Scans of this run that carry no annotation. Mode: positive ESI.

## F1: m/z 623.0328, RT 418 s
m/z                relative abundance
-------------------------------------
540.005            999
623.031            918
477.992            423
558.017            321
475.991            254
393.969            203
455.994            197
413.979            170
331.952            132
541.005            120
415.975            111
457.976            107
289.941            75
351.955            66
539.906            62
269.937            59
204.974            57
309.946            54
559.018            54
290.930            48
332.942            48
478.987            48
329.959            46
353.954            45
371.971            44

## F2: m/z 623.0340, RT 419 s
m/z                relative abundance
-------------------------------------
540.007            999
623.032            983
477.990            354
558.015            345
455.986            261
475.990            235
393.968            226
413.973            168
415.973            151
541.008            148
331.949            129
351.962            104
291.941            80
478.988            78
290.927            76
289.938            71
457.983            69
395.974            55
245.935            53
411.977            51
125.989            50
204.971            50
352.951            47
373.955            47
333.956            45
329.964            44
246.920            41
248.986            41

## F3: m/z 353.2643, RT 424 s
m/z                relative abundance
-------------------------------------
184.074            999
264.268            293
125.002            162
119.048            85
186.076            59
99.118             56
158.980            56
115.038            56
105.070            49
265.282            49
201.984            48
166.027            45

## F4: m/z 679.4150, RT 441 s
m/z                relative abundance
-------------------------------------
679.412            999
184.072            114
677.416            53
677.372            46
200.958            45
174.965            44
219.173            44
149.018            42
401.223            42
158.968            41
294.935            35

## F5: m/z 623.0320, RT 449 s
m/z                relative abundance
-------------------------------------
540.007            999
623.035            946
477.990            477
558.007            349
393.971            317
331.956            237
475.991            236
415.976            218
455.984            180
413.974            172
541.002            143
457.984            142
353.950            113
269.935            98
351.966            93
289.935            89
291.938            77
290.924            76
333.948            75
311.947            64
354.938            64
288.937            63
245.935            60
395.942            59
329.960            59
349.967            59
125.992            55
478.993            54

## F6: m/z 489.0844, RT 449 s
m/z                relative abundance
-------------------------------------
149.024            999
150.023            137
172.952            102
171.122            58
245.081            48
396.359            44
371.220            43
172.905            42

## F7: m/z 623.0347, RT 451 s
m/z                relative abundance
-------------------------------------
623.034            999
540.003            927
477.994            464
558.016            327
413.976            296
475.991            225
455.988            213
393.964            156
541.013            152
415.970            120
351.962            115
331.952            103
478.990            90
289.943            77
245.931            70
475.947            63
349.969            62
373.955            60
391.980            58
477.907            58
457.978            57
353.954            55
125.991            53
371.961            52
333.952            50
475.876            49
274.930            48
352.931            48

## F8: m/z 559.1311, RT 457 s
m/z                relative abundance
-------------------------------------
559.130            999
158.963            59
203.073            51
204.066            46
226.041            45
149.013            40
355.073            39
301.210            35
530.149            34
160.086            33

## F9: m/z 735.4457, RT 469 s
m/z                relative abundance
-------------------------------------
184.073            999
735.446            248
164.007            161
185.077            73
597.482            57
184.010            52
575.492            52
239.233            49
598.499            49

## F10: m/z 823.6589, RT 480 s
m/z                relative abundance
-------------------------------------
423.320            999
184.071            372
441.327            273
424.326            218
464.343            148
441.280            84
425.320            73
442.327            70
465.352            54
423.202            43
423.236            40

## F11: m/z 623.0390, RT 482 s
m/z                relative abundance
-------------------------------------
540.008            999
623.030            946
477.981            349
475.987            272
558.011            260
455.986            192
415.974            167
393.957            159
413.974            136
331.950            134
351.956            120
373.959            98
540.988            97
289.928            89
478.977            88
353.960            85
329.959            84
415.929            82
291.938            66
559.003            65
204.977            63
289.953            62
287.945            60
308.934            58
457.984            56
285.948            56
477.005            55
371.961            54

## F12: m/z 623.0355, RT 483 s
m/z                relative abundance
-------------------------------------
540.008            999
623.031            826
477.993            413
558.018            369
455.988            267
393.955            235
475.996            187
541.019            161
415.965            135
478.983            128
351.964            118
353.964            106
413.980            97
289.943            94
291.935            94
475.950            71
373.961            68
267.931            65
331.949            65
559.026            65
457.979            62
411.976            53
332.953            53
395.975            53
333.956            52
311.930            49
248.981            48
539.885            47

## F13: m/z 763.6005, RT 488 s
m/z                relative abundance
-------------------------------------
184.073            999
393.294            510
185.077            202
394.292            109
164.010            61
625.520            43

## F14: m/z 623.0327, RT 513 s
m/z                relative abundance
-------------------------------------
540.006            999
623.034            869
477.980            301
475.984            272
558.028            242
413.970            185
393.973            177
331.959            177
557.986            161
541.022            140
415.970            136
226.952            134
455.974            95
309.963            76
395.960            76
287.950            74
247.937            68
479.004            67
311.266            61
204.975            59
393.916            59
289.951            59
158.962            58
354.932            58
291.939            57
351.945            57
329.961            57
292.931            54

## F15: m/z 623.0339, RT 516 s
m/z                relative abundance
-------------------------------------
623.028            999
540.004            875
477.989            400
558.013            300
455.988            278
475.988            239
393.972            235
415.980            152
331.956            137
413.977            135
351.958            133
540.995            128
457.973            102
393.929            92
269.936            91
340.361            89
290.934            89
311.950            87
329.954            87
287.943            86
289.935            82
478.989            74
200.948            71
309.976            71
290.008            70
415.912            67
373.965            67
557.949            66

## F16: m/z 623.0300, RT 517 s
m/z                relative abundance
-------------------------------------
540.005            999
623.032            919
393.969            381
477.993            374
558.016            248
455.989            204
475.998            199
415.971            175
541.005            152
413.981            133
477.945            127
457.980            125
413.951            113
373.964            108
351.952            104
289.944            102
371.977            92
333.954            76
559.017            75
311.947            74
395.967            74
226.943            71
331.944            71
415.937            66
245.939            64
287.950            63
496.007            63
268.986            62

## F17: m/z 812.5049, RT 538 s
m/z                relative abundance
-------------------------------------
184.075            999
200.951            176
167.983            153
336.934            142
226.949            133
146.982            92
528.246            87
146.965            70
135.003            67
628.534            66
810.605            65
226.922            56
627.523            56
474.863            50
158.963            45
810.679            43
605.537            41
162.045            40

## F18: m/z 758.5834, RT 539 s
m/z                relative abundance
-------------------------------------
184.072            999
226.955            145
216.927            108
185.076            74
218.919            51

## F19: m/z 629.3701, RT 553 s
m/z                relative abundance
-------------------------------------
629.367            999
226.957            60
158.963            54
218.900            45
200.955            41
226.926            39
216.924            37
627.639            30
627.450            26
627.530            26
585.541            25
158.911            21
224.048            21
376.241            21
301.131            21
320.227            20
560.495            20
179.109            19

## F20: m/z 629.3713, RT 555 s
m/z                relative abundance
-------------------------------------
629.367            999
317.180            149
158.967            141
226.950            86
200.945            74
627.620            71
216.926            58
627.442            54
218.918            50
627.537            49
346.243            48
135.002            46
159.958            44
317.109            43
424.831            43

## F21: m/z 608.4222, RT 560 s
m/z                relative abundance
-------------------------------------
608.419            999
200.955            453
226.950            116
569.363            102
457.240            60
216.925            56
283.258            54
135.004            48
570.392            35
158.983            31
176.977            31
270.963            30
134.963            29
570.357            29
268.936            28

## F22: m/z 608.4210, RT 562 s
m/z                relative abundance
-------------------------------------
608.419            999
200.952            899
158.966            165
270.976            131
135.006            126
226.939            109
216.926            98
218.919            98
569.369            68
457.251            57
101.062            55
156.953            47

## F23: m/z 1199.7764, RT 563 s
m/z                relative abundance
-------------------------------------
1199.784           999
1197.760           140
1197.673           64
226.934            48
294.955            45
430.909            33
488.871            30
567.033            26
644.729            25
699.561            25

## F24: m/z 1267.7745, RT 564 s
m/z                relative abundance
-------------------------------------
1199.787           999
1200.780           657
1201.813           306
1202.801           127
1200.647           111
1199.613           107
1200.441           48

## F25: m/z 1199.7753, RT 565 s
m/z                relative abundance
-------------------------------------
1199.781           999
1197.750           26
620.261            16
1197.489           14

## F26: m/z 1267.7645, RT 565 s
m/z                relative abundance
-------------------------------------
1199.774           999
1200.795           743
1201.796           371
1202.797           194
1201.724           161
1199.603           107
1200.619           79
1200.392           62
1202.881           56

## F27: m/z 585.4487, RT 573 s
m/z                relative abundance
-------------------------------------
585.441            999
176.064            156
135.003            145
158.966            109
216.920            109
200.946            99
541.461            92
242.852            87
213.014            79
243.945            70
500.360            64
226.951            62
529.398            60
271.181            56
241.025            53

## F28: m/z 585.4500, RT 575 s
m/z                relative abundance
-------------------------------------
585.446            999
243.938            103
216.917            81
176.062            80
226.951            80
158.966            74
135.003            59
530.387            55
107.971            55

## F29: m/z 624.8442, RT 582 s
m/z                relative abundance
-------------------------------------
622.021            999
226.949            286
158.964            212
216.923            197
623.039            186
540.008            156
477.988            92
200.949            83
218.920            77
539.954            62
455.985            53
475.990            51
621.876            50
557.974            50
340.350            45

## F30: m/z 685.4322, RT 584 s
m/z                relative abundance
-------------------------------------
685.434            999
226.951            7

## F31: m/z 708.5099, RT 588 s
m/z                relative abundance
-------------------------------------
495.266            999
551.330            874
607.395            624
663.452            421
496.269            342
608.398            329
552.331            307
200.955            190
664.450            179
226.951            155
439.202            111
609.401            96
439.181            87
607.312            84
158.966            79
495.174            78
497.274            66
440.219            65
664.391            65
495.098            62
553.288            54
440.190            47
607.216            45
608.309            42
440.152            40

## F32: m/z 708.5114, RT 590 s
m/z                relative abundance
-------------------------------------
495.267            999
551.331            754
607.394            706
496.281            309
608.397            302
663.454            283
439.205            279
200.955            243
552.327            215
226.953            146
664.456            122
216.921            118
553.336            88
496.189            83
497.266            82
642.525            82
158.964            79
440.221            72
495.154            65
242.930            62
383.131            61
376.994            58
216.900            57
665.438            56
175.038            54
134.010            50
663.374            49
176.072            45

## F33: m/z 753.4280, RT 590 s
m/z                relative abundance
-------------------------------------
685.437            999
686.443            538
226.951            116
216.928            74
687.448            71
686.316            64
607.383            63
685.326            49
551.332            46
200.956            41

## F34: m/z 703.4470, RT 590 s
m/z                relative abundance
-------------------------------------
226.951            999
158.967            300
362.928            159
294.938            90
495.256            74
701.417            67
228.957            53
200.947            51
417.266            45
701.537            44
551.310            44
227.953            43
158.933            42

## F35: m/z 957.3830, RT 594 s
m/z                relative abundance
-------------------------------------
226.952            999
158.960            237
216.920            201
294.933            157
685.455            142
299.180            118
430.925            84
420.878            80
336.932            74
685.412            70
311.922            67
686.439            63
291.144            59
342.866            58
362.933            52
453.341            52
218.922            51
630.538            51

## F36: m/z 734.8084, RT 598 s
m/z                relative abundance
-------------------------------------
226.948            999
158.964            341
200.948            162
135.000            89
190.917            75
270.976            74
227.951            73
362.914            67
258.960            65
255.138            57
268.948            57
368.092            52
256.946            51

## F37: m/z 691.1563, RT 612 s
m/z                relative abundance
-------------------------------------
689.159            999
691.150            542
226.951            406
216.921            204
218.927            96
158.958            81
362.032            65
200.947            64
688.441            61
167.058            59
218.911            57
361.012            50

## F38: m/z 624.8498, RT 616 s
m/z                relative abundance
-------------------------------------
622.033            999
226.951            610
216.921            436
540.001            348
158.965            257
623.017            212
558.009            114
218.927            111
135.004            101
200.956            98
336.924            97
475.993            91
288.948            90
216.885            82
329.960            76
322.958            74
415.973            69
477.984            68
148.037            61
282.885            60
455.983            58
219.055            56
149.021            53
413.983            53
224.988            51
209.118            50
174.972            48
340.351            48

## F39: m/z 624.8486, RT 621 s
m/z                relative abundance
-------------------------------------
622.024            999
226.955            583
216.921            441
623.038            367
621.960            333
477.994            200
540.014            154
200.953            141
158.958            119
476.000            118
218.930            111
393.967            111
352.890            106
558.007            88
621.903            77
216.888            69
285.959            59
331.956            58
421.877            54
329.958            53
351.946            51
106.951            50
203.067            47
287.046            47
148.964            46
236.923            46
292.969            45

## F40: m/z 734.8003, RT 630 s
m/z                relative abundance
-------------------------------------
226.952            999
158.966            424
294.934            112
362.919            77
324.907            75
691.504            63
200.961            62
216.912            57
430.931            53
135.002            46
298.844            46
226.883            43
669.542            41

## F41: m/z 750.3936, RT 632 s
m/z                relative abundance
-------------------------------------
709.380            999
710.385            543
711.380            507
226.953            293
712.372            208
216.923            121
135.007            99
711.280            79
270.982            76
158.970            53
107.970            52
271.975            51
243.937            48
175.954            46
441.290            40
631.420            40
709.234            40

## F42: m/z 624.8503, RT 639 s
m/z                relative abundance
-------------------------------------
622.034            999
226.952            490
216.927            290
623.013            196
158.966            172
540.010            149
477.990            122
200.947            98
413.972            82
218.927            79
226.912            73
415.979            67
475.998            66
213.009            65
539.952            56
558.029            46
286.049            45
342.906            45
289.957            44
621.900            44
354.907            43
227.955            42
329.957            42
268.958            41

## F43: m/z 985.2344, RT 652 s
m/z                relative abundance
-------------------------------------
985.244            999
299.060            408
226.954            265
239.093            146
355.077            145
360.027            144
356.063            135
225.044            130
359.029            122
431.098            107
300.058            103
357.054            102
430.094            93
429.085            88
301.052            83
357.079            76
167.057            72
241.077            63
294.937            61
417.039            59
216.929            58
240.088            55
361.033            54
296.109            47
226.042            46
297.109            45
415.018            45
431.046            44

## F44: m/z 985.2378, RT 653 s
m/z                relative abundance
-------------------------------------
985.236            999
299.060            167
239.092            153
225.042            109
355.076            99
240.092            99
167.054            91
360.025            85
300.053            85
356.069            72
429.077            61
359.027            58
361.023            53
226.953            47
301.055            46
430.074            43
416.045            36
241.093            31
431.077            30
430.104            29
295.106            29
281.040            28
357.053            28
355.048            28
226.046            27
362.920            26
417.045            25
168.055            24

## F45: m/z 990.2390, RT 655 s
m/z                relative abundance
-------------------------------------
987.242            999
988.236            662
986.238            605
990.246            221
226.952            73
988.037            55
985.248            54
987.008            40

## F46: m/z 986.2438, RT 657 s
m/z                relative abundance
-------------------------------------
986.244            999
299.066            61
355.071            57
167.056            47
239.098            46
357.070            37
241.093            35
300.055            35
361.029            34
301.066            33
356.056            28
361.012            28
226.950            27
431.085            25
359.013            23
360.030            19
429.088            18
240.085            18
225.047            16
226.046            16
432.082            16
417.034            16
341.021            15
505.106            15
362.022            14
415.039            14
420.003            14
295.091            12

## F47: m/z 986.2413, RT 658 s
m/z                relative abundance
-------------------------------------
986.241            999
299.062            83
357.064            49
301.062            38
361.023            36
167.057            35
355.068            35
239.096            34
300.059            33
359.023            31
149.049            30
241.095            27
225.045            26
429.078            26
417.036            25
240.094            24
431.089            24
226.948            23
504.104            22
360.029            21
503.107            21
430.081            20
432.096            20
227.032            18
356.071            18
433.088            17
505.112            17
416.042            16

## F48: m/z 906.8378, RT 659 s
m/z                relative abundance
-------------------------------------
226.950            999
362.926            326
355.070            209
239.098            207
430.894            172
430.915            157
359.032            149
294.940            141
167.059            132
429.076            114
299.063            104
225.028            102
225.046            91
158.966            74
566.908            73
498.860            69
430.092            67
357.039            63
227.957            61
498.904            61
431.091            56
294.873            56
356.065            53
361.008            52
360.005            50
200.954            46
239.051            44
361.045            44

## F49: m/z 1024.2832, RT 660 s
m/z                relative abundance
-------------------------------------
299.060            999
239.095            615
355.065            457
359.025            371
225.042            348
356.075            338
429.077            251
300.058            222
226.949            212
431.076            192
167.052            172
415.026            166
301.057            163
360.018            160
504.107            158
430.088            140
373.083            140
357.075            138
374.071            133
240.089            122
503.109            117
313.104            115
294.931            94
448.103            87
361.018            85
241.082            82
226.048            80
281.046            71

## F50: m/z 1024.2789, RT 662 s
m/z                relative abundance
-------------------------------------
299.060            999
239.095            850
355.062            616
429.083            533
359.019            505
167.055            347
300.058            306
360.024            295
225.041            243
503.111            242
430.083            238
415.032            235
240.094            213
356.072            207
357.059            205
301.062            201
149.044            198
225.023            177
295.099            135
313.101            134
226.951            130
373.088            128
341.018            126
281.044            122
340.995            116
429.026            115
362.034            112
361.034            109

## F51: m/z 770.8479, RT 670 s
m/z                relative abundance
-------------------------------------
226.950            999
158.967            238
362.922            150
294.943            57
227.960            56
430.894            47
430.921            45

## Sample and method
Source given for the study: animalia
Instrument: maXis
Preparation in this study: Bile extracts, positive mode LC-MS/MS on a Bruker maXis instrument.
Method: positive mode LC-MS/MS, maXis
Material: bile
Data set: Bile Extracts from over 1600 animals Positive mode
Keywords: Bile Acids, Animals, Bile Salts
